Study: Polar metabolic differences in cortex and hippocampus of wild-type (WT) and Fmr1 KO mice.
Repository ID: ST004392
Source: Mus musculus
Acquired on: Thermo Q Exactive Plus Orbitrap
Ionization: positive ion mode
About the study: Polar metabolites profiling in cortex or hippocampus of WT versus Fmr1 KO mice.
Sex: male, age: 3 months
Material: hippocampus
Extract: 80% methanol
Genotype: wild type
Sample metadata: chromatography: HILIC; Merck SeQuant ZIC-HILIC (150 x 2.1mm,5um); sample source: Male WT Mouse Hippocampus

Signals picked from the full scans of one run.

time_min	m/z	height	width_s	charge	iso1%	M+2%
2.13	201.160	2.6e5	22	-	-	-
2.13	730.166	1.1e5	9	-	-	-
2.13	367.172	7.4e4	22	-	-	-
2.16	219.080	1.1e5	26	-	-	-
2.16	126.091	9.5e4	49	-	-	-
2.16	183.149	9.5e4	17	-	-	-
2.16	295.165	6.2e4	22	-	-	-
2.16	158.082	5.6e4	15	-	-	-
2.18	217.154	7.5e4	35	-	-	-
2.18	149.074	7.3e4	23	-	-	-
2.18	136.076	5.6e4	39	-	-	-
2.18	187.097	5.3e4	45	-	-	-
2.18	784.733	4.6e4	13	-	-	-
2.20	308.091	3.0e5	41	-	-	-
2.20	212.091	2.1e5	38	-	-	-
2.20	261.189	7.0e4	17	-	-	-
2.20	237.123	6.3e4	28	-	-	-
2.23	186.112	1.8e5	38	-	-	-
2.23	530.347	1.3e5	38	-	-	-
2.23	206.154	9.2e4	67	-	-	-
2.23	128.107	8.9e4	58	-	-	-
2.25	232.191	3.1e5	55	-	-	-
2.25	227.175	2.8e5	26	-	-	-
2.25	103.956	1.9e5	6	-	-	-
2.25	162.058	1.2e5	44	-	-	-
2.25	178.107	8.6e4	35	-	-	-
2.25	190.086	8.3e4	36	-	-	-
2.25	144.102	7.0e4	41	-	-	-
2.25	90.055	6.6e4	51	-	-	-
2.25	82.014	5.3e4	38	-	-	-
2.25	267.134	4.6e4	38	-	-	-
2.25	786.600	4.6e4	10	-	-	-
2.28	165.112	6.0e4	13	-	-	-
2.28	140.126	5.6e4	13	-	-	-
2.28	188.107	4.0e4	10	-	-	-
2.28	850.783	4.0e4	31	-	-	-
2.28	120.066	3.9e4	12	-	-	-
2.30	212.085	1.2e5	39	-	-	-
2.30	531.351	4.8e4	23	-	-	-
2.30	138.017	3.7e4	17	-	-	-
2.33	878.814	4.1e4	16	-	-	-
2.35	215.978	8.4e4	16	-	-	-
2.35	147.065	6.8e4	51	-	-	-
2.35	222.116	6.3e4	38	-	-	-
2.35	904.590	4.6e4	10	-	-	-
2.37	212.087	1.5e5	34	-	-	-
2.37	158.082	6.8e4	17	-	-	-
2.37	199.170	4.7e4	36	-	-	-
2.37	140.082	4.6e4	29	-	-	-
2.37	118.091	4.4e4	12	-	-	-
2.40	138.091	1.3e5	32	-	-	-
2.40	243.087	4.9e4	23	-	-	-
2.40	169.097	4.3e4	32	-	-	-
2.40	420.331	3.7e4	23	-	-	-
2.40	791.562	3.1e4	12	-	-	-
2.42	137.025	5.6e4	35	-	-	-
2.45	279.101	6.4e4	45	-	-	-
2.45	508.545	2.8e4	10	-	-	-
2.47	122.081	3.0e5	46	-	-	-
2.47	212.105	8.9e4	15	-	-	-
2.47	105.074	6.1e4	38	-	-	-
2.47	154.097	3.9e4	22	-	-	-
2.47	221.074	3.8e4	9	-	-	-
2.47	358.233	3.8e4	17	-	-	-
2.47	199.217	3.2e4	10	-	-	-
2.50	202.107	6.6e4	36	-	-	-
2.50	118.091	4.4e4	13	-	-	-
2.50	223.096	4.0e4	33	-	-	-
2.50	85.051	3.3e4	9	-	-	-
2.52	83.061	2.5e5	25	-	-	-
2.52	154.086	8.5e4	45	-	-	-
2.52	237.196	8.2e4	57	-	-	-
2.52	242.175	3.7e4	23	-	-	-
2.52	235.080	3.0e4	9	-	-	-
2.54	186.222	4.4e4	17	-	-	-
2.54	314.269	4.2e4	13	-	-	-
2.54	111.117	3.3e4	22	-	-	-
2.54	134.071	3.0e4	9	-	-	-
2.59	170.118	1.2e5	54	-	-	-
2.59	128.954	6.1e4	31	-	-	-
2.59	76.076	6.0e4	31	-	-	-
2.59	124.112	4.3e4	31	-	-	-
2.59	178.119	3.7e4	10	-	-	-
2.62	151.096	5.3e5	32	1	8	-
2.62	105.954	4.1e5	7	-	-	-
2.62	224.914	3.5e5	7	-	-	-
2.62	114.128	3.2e5	6	-	-	-
2.62	298.346	3.0e5	67	-	-	-
2.62	73.077	1.9e5	19	-	-	-
2.62	141.139	1.5e5	42	-	-	-
2.62	89.060	1.5e5	67	-	-	-
2.62	232.040	1.4e5	16	-	-	-
2.62	116.053	1.3e5	29	-	-	-
2.62	87.092	1.1e5	48	-	-	-
2.62	172.169	1.1e5	45	-	-	-
2.62	121.966	1.1e5	4	-	-	-
2.62	423.130	1.1e5	12	-	-	-
2.62	144.138	8.9e4	46	-	-	-
2.62	203.139	8.1e4	45	-	-	-
2.62	107.071	7.5e4	48	-	-	-
2.62	255.065	7.0e4	20	-	-	-
2.62	136.112	6.9e4	32	-	-	-
2.62	352.182	6.0e4	16	-	-	-
2.62	157.097	5.2e4	29	-	-	-
2.62	223.108	4.8e4	13	-	-	-
2.62	174.058	4.4e4	20	-	-	-
2.62	218.211	3.9e4	12	-	-	-
2.62	187.107	3.8e4	9	-	-	-
2.64	192.069	1.4e5	36	-	-	-
2.64	277.199	8.4e4	46	-	-	-
2.64	286.958	8.2e4	44	-	-	-
2.64	354.409	8.0e4	74	-	-	-
2.64	160.097	5.2e4	25	-	-	-
2.64	341.397	3.7e4	10	-	-	-
2.67	284.961	8.1e4	52	-	-	-
2.69	100.076	2.1e5	41	-	-	-
2.69	180.138	3.8e4	13	-	-	-
2.69	279.232	2.8e4	9	-	-	-
2.71	130.050	5.9e4	46	-	-	-
2.71	168.123	5.9e4	26	-	-	-
2.71	145.134	5.8e4	35	-	-	-
2.71	178.035	5.8e4	42	-	-	-
2.71	131.082	5.4e4	22	-	-	-
2.71	86.006	5.4e4	35	-	-	-
2.71	933.505	5.0e4	19	-	-	-
2.71	129.066	4.9e4	15	-	-	-
2.71	197.044	3.9e4	12	-	-	-
2.71	170.081	3.8e4	25	-	-	-
2.71	132.066	3.8e4	13	-	-	-
2.71	369.428	3.6e4	16	-	-	-
2.74	146.081	6.7e4	28	-	-	-
2.74	389.345	3.6e4	13	-	-	-
2.74	92.058	3.3e4	23	-	-	-
2.76	86.061	4.7e5	120	-	-	-
2.76	169.134	1.1e5	22	-	-	-
2.76	316.284	6.9e4	41	-	-	-
2.76	112.076	6.6e4	39	-	-	-
2.79	290.074	5.7e5	9	-	-	-
2.79	183.186	5.5e5	7	-	-	-
2.79	284.295	5.5e5	6	-	-	-
2.79	127.050	5.0e5	30	-	-	-
2.79	449.348	4.4e5	9	-	-	-
2.79	198.128	4.0e5	4	-	-	-
2.79	280.036	3.9e5	10	-	-	-
2.79	200.143	3.8e5	4	-	-	-
2.79	409.271	3.8e5	4	-	-	-
2.79	97.076	3.6e5	7	-	-	-
2.79	437.165	3.5e5	7	-	-	-
2.79	131.064	3.3e5	6	-	-	-
2.79	183.095	3.3e5	6	-	-	-
2.79	558.560	3.3e5	6	-	-	-
2.79	159.113	3.2e5	48	-	-	-
2.79	115.087	2.9e5	12	-	-	-
2.79	528.513	2.9e5	6	1	49	-
2.79	444.404	2.9e5	9	-	-	-
2.79	243.185	2.9e5	9	-	-	-
2.79	156.042	2.6e5	12	-	-	-
2.79	94.065	2.6e5	6	-	-	-
2.79	191.085	2.4e5	4	-	-	-
2.79	276.095	2.4e5	9	-	-	-
2.79	125.107	2.4e5	10	-	-	-
2.79	182.190	2.3e5	9	-	-	-
2.79	411.094	2.2e5	10	-	-	-
2.79	143.118	2.2e5	10	-	-	-
2.79	368.425	2.0e5	59	-	-	-
2.79	262.252	2.0e5	10	-	-	-
2.79	124.087	1.9e5	4	-	-	-
2.79	99.092	1.8e5	10	-	-	-
2.79	112.087	1.6e5	19	-	-	-
2.79	101.108	1.6e5	6	-	-	-
2.79	125.071	1.4e5	36	-	-	-
2.79	112.051	1.4e5	6	-	-	-
2.79	192.138	1.4e5	30	-	-	-
2.79	85.076	1.3e5	12	-	-	-
2.79	129.139	1.2e5	4	-	-	-
2.79	137.107	1.2e5	7	-	-	-
2.79	142.086	1.2e5	52	-	-	-
2.79	213.160	1.2e5	59	-	-	-
2.79	176.020	1.1e5	15	-	-	-
2.79	190.050	1.1e5	6	-	-	-
2.79	417.376	1.1e5	48	-	-	-
2.79	296.043	1.1e5	20	-	-	-
2.79	299.350	1.0e5	41	-	-	-
2.79	207.142	1.0e5	35	-	-	-
2.79	213.138	9.9e4	15	-	-	-
2.79	245.164	9.8e4	7	-	-	-
2.79	232.169	9.4e4	13	-	-	-
2.79	122.072	9.1e4	13	-	-	-
2.79	212.106	9.0e4	12	-	-	-
2.79	156.081	8.9e4	10	-	-	-
2.79	98.060	8.8e4	49	-	-	-
2.79	128.144	8.5e4	7	-	-	-
2.79	941.472	8.4e4	19	-	-	-
2.79	241.180	8.3e4	25	-	-	-
2.79	198.055	8.2e4	6	-	-	-
2.79	112.112	7.9e4	52	-	-	-
2.79	139.050	7.8e4	39	-	-	-
2.79	84.081	7.7e4	25	-	-	-
2.79	280.263	7.1e4	10	-	-	-
2.79	108.081	7.0e4	19	-	-	-
2.79	99.056	7.0e4	39	-	-	-
2.79	326.378	6.8e4	28	-	-	-
2.79	222.112	6.8e4	9	-	-	-
2.79	234.185	5.7e4	23	-	-	-
2.79	230.248	5.3e4	17	-	-	-
2.81	118.069	2.0e5	33	-	-	-
2.81	142.123	1.0e5	52	-	-	-
2.81	220.133	8.7e4	14	-	-	-
2.81	270.315	7.0e4	41	-	-	-
2.81	324.217	4.9e4	33	-	-	-
2.83	132.102	1.2e5	14	-	-	-
2.86	204.069	1.9e5	52	-	-	-
2.86	72.045	1.1e5	19	-	-	-
2.86	116.062	6.6e4	25	-	-	-
2.86	83.086	6.2e4	46	-	-	-
2.88	89.071	9.1e4	33	-	-	-
2.88	294.144	6.0e4	25	-	-	-
2.91	123.065	4.3e5	9	-	-	-
2.91	123.071	4.3e5	12	-	-	-
2.91	78.034	2.5e5	9	-	-	-
2.91	79.022	1.2e5	24	-	-	-
2.91	156.102	8.6e4	52	-	-	-
2.93	131.118	1.1e5	54	-	-	-
2.98	199.169	7.4e4	10	-	-	-
3.00	203.183	1.1e5	24	-	-	-
3.03	105.045	2.7e5	19	-	-	-
3.03	340.393	2.0e5	72	-	-	-
3.03	106.029	1.0e5	14	-	-	-
3.03	205.086	1.0e5	46	-	-	-
3.03	105.070	1.0e5	13	-	-	-
3.03	280.162	9.0e4	55	-	-	-
3.03	150.058	8.3e4	41	-	-	-
3.05	89.079	1.7e5	61	-	-	-
3.05	312.362	1.4e5	65	-	-	-
3.07	119.086	3.7e5	10	-	-	-
3.07	78.034	3.0e5	16	-	-	-
3.07	284.197	2.9e5	150	-	-	-
3.07	130.086	2.2e5	59	-	-	-
3.10	123.047	5.6e5	22	-	-	-
3.10	202.180	5.6e5	24	-	-	-
3.10	123.012	4.8e5	9	-	-	-
3.10	136.039	4.0e5	23	-	-	-
3.10	79.042	3.0e5	20	-	-	-
3.10	271.143	1.4e5	29	-	-	-
3.10	198.112	9.3e4	38	-	-	-
3.10	627.533	8.0e4	16	-	-	-
3.10	278.248	7.6e4	16	-	-	-
3.12	123.074	2.7e5	19	-	-	-
3.12	131.064	2.6e5	9	-	-	-
3.12	156.157	2.2e5	11	-	-	-
3.12	133.080	1.9e5	35	-	-	-
3.12	125.071	1.6e5	27	-	-	-
3.12	98.072	1.3e5	12	-	-	-
3.12	156.042	1.2e5	9	-	-	-
3.12	140.126	1.2e5	17	-	-	-
3.12	89.060	8.4e4	35	-	-	-
3.15	172.112	3.8e5	17	-	-	-
3.15	123.039	3.7e5	7	-	-	-
3.15	183.185	1.9e5	7	-	-	-
3.15	113.060	9.1e4	22	-	-	-
3.15	941.471	9.0e4	19	-	-	-
3.15	735.571	7.1e4	32	-	-	-
3.17	250.051	5.3e5	46	-	-	-
3.17	170.092	3.7e5	25	-	-	-
3.17	284.294	2.8e5	7	-	-	-
3.17	144.065	2.7e5	65	-	-	-
3.17	168.069	2.5e5	7	-	-	-
3.17	167.093	2.4e5	13	-	-	-
3.17	110.072	1.5e5	48	-	-	-
3.17	129.048	1.3e5	13	-	-	-
3.17	154.050	1.1e5	6	-	-	-
3.17	98.060	8.1e4	28	-	-	-
3.17	126.055	7.5e4	33	-	-	-
3.17	244.154	6.7e4	28	-	-	-
3.17	369.428	5.9e4	28	-	-	-
3.19	119.086	5.4e5	12	-	-	-
3.19	212.105	7.8e4	19	-	-	-
3.19	120.066	7.4e4	14	-	-	-
3.19	232.169	5.5e4	13	-	-	-
3.22	148.042	4.7e5	10	-	-	-
3.22	172.097	2.4e5	61	-	-	-
3.22	133.101	9.6e4	68	-	-	-
3.22	411.094	8.5e4	9	-	-	-
3.22	228.123	7.2e4	55	-	-	-
3.22	192.069	6.8e4	10	-	-	-
3.22	275.106	6.6e4	10	-	-	-
3.22	193.095	5.5e4	22	-	-	-
3.22	180.138	5.4e4	51	-	-	-
3.22	290.269	4.9e4	32	-	-	-
3.24	161.092	1.8e5	25	-	-	-
3.24	170.118	1.0e5	26	-	-	-
3.24	502.316	5.9e4	42	-	-	-
3.24	246.097	5.5e4	12	-	-	-
3.24	732.607	4.8e4	36	-	-	-
3.27	123.052	4.2e5	9	-	-	-
3.27	205.064	3.1e5	26	-	-	-
3.27	171.138	1.1e5	51	-	-	-
3.27	188.092	1.1e5	32	-	-	-
3.27	112.076	7.6e4	19	-	-	-
3.27	213.123	6.3e4	41	-	-	-
3.27	220.133	5.9e4	42	-	-	-
3.27	198.185	5.6e4	39	-	-	-
3.27	941.973	4.7e4	25	-	-	-
3.27	174.149	4.4e4	35	-	-	-
3.29	97.076	3.6e5	113	-	-	-
3.29	183.186	3.5e5	6	-	-	-
3.29	224.914	2.4e5	14	-	-	-
3.29	114.128	2.2e5	42	-	-	-
3.29	137.107	1.9e5	7	-	-	-
3.29	243.185	1.8e5	17	-	-	-
3.29	125.107	1.6e5	20	-	-	-
3.29	285.334	1.6e5	65	-	-	-
3.29	169.133	1.5e5	23	-	-	-
3.29	280.097	1.1e5	13	-	-	-
3.29	153.139	1.0e5	4	-	-	-
3.29	236.028	1.0e5	12	-	-	-
3.29	124.076	9.3e4	14	-	-	-
3.29	213.160	8.7e4	55	-	-	-
3.29	127.087	8.0e4	17	-	-	-
3.29	172.133	7.7e4	56	-	-	-
3.29	232.170	7.4e4	46	-	-	-
3.29	150.078	6.9e4	13	-	-	-
3.29	324.217	6.5e4	38	-	-	-
3.29	213.139	6.5e4	16	-	-	-
3.29	134.071	6.3e4	10	-	-	-
3.29	173.074	6.2e4	12	-	-	-
3.29	298.097	5.1e4	26	-	-	-
3.29	223.108	4.7e4	22	-	-	-
3.29	168.138	4.5e4	23	-	-	-
3.31	193.108	6.9e4	25	-	-	-
3.31	220.064	5.0e4	12	-	-	-
3.31	420.331	4.7e4	39	-	-	-
3.31	166.123	4.4e4	32	-	-	-
3.31	228.196	4.4e4	30	-	-	-
3.31	240.232	4.0e4	7	-	-	-
3.31	131.016	3.7e4	13	-	-	-
3.31	610.183	3.5e4	20	-	-	-
3.31	225.196	3.4e4	19	-	-	-
3.31	186.185	3.4e4	7	-	-	-
3.34	85.011	5.5e4	26	-	-	-
3.34	173.081	5.4e4	45	-	-	-
3.34	206.067	5.2e4	20	-	-	-
3.34	129.066	3.2e4	9	-	-	-
3.36	176.038	1.8e5	30	-	-	-
3.36	234.133	1.3e5	64	-	-	-
3.36	233.150	6.1e4	25	-	-	-
3.36	157.097	5.5e4	64	-	-	-
3.36	187.107	4.1e4	9	-	-	-
3.36	168.102	2.5e4	9	-	-	-
3.39	72.081	3.8e5	87	-	-	-
3.39	122.081	2.2e5	26	-	-	-
3.39	147.076	1.8e5	26	-	-	-
3.39	192.138	1.4e5	46	-	-	-
3.39	130.050	9.7e4	30	-	-	-
3.39	203.139	8.6e4	26	-	-	-
3.39	140.082	6.8e4	28	-	-	-
3.39	101.071	6.6e4	9	-	-	-
3.39	204.123	5.9e4	48	-	-	-
3.39	358.233	5.0e4	26	-	-	-
3.39	187.097	4.3e4	26	-	-	-
3.39	195.088	4.1e4	22	-	-	-
3.39	82.066	4.0e4	23	-	-	-
3.39	125.082	3.6e4	20	-	-	-
3.39	206.154	3.4e4	19	-	-	-
3.39	138.091	3.2e4	17	-	-	-
3.39	152.057	3.1e4	13	-	-	-
3.39	226.180	3.1e4	6	-	-	-
3.41	284.961	9.7e4	54	-	-	-
3.41	373.321	7.1e4	54	-	-	-
3.41	140.071	5.1e4	35	-	-	-
3.41	153.102	3.8e4	17	-	-	-
3.41	156.077	3.6e4	19	-	-	-
3.41	486.293	2.8e4	16	-	-	-
3.44	102.038	3.7e4	9	-	-	-
3.44	242.175	3.4e4	19	-	-	-
3.46	256.300	1.1e5	88	-	-	-
3.46	294.145	8.9e4	36	-	-	-
3.46	133.061	3.8e4	19	-	-	-
3.46	92.058	3.5e4	7	-	-	-
3.48	234.159	6.6e4	48	-	-	-
3.48	836.542	5.5e4	39	-	-	-
3.48	314.269	4.9e4	36	-	-	-
3.48	182.009	4.0e4	29	-	-	-
3.48	210.028	4.0e4	16	-	-	-
3.48	201.123	4.0e4	17	-	-	-
3.48	93.041	3.9e4	23	-	-	-
3.48	664.456	3.4e4	25	-	-	-
3.48	166.098	3.4e4	10	-	-	-
3.48	271.226	3.1e4	17	-	-	-
3.48	248.186	3.1e4	9	-	-	-
3.51	151.061	1.1e5	12	-	-	-
3.51	252.109	1.0e5	29	-	-	-
3.51	316.284	7.0e4	45	-	-	-
3.51	154.123	6.5e4	41	-	-	-
3.51	204.087	6.1e4	33	-	-	-
3.51	369.151	6.1e4	36	-	-	-
3.51	87.056	4.9e4	32	-	-	-
3.51	143.082	4.3e4	43	-	-	-
3.51	111.117	4.2e4	33	-	-	-
3.51	212.080	3.8e4	9	-	-	-
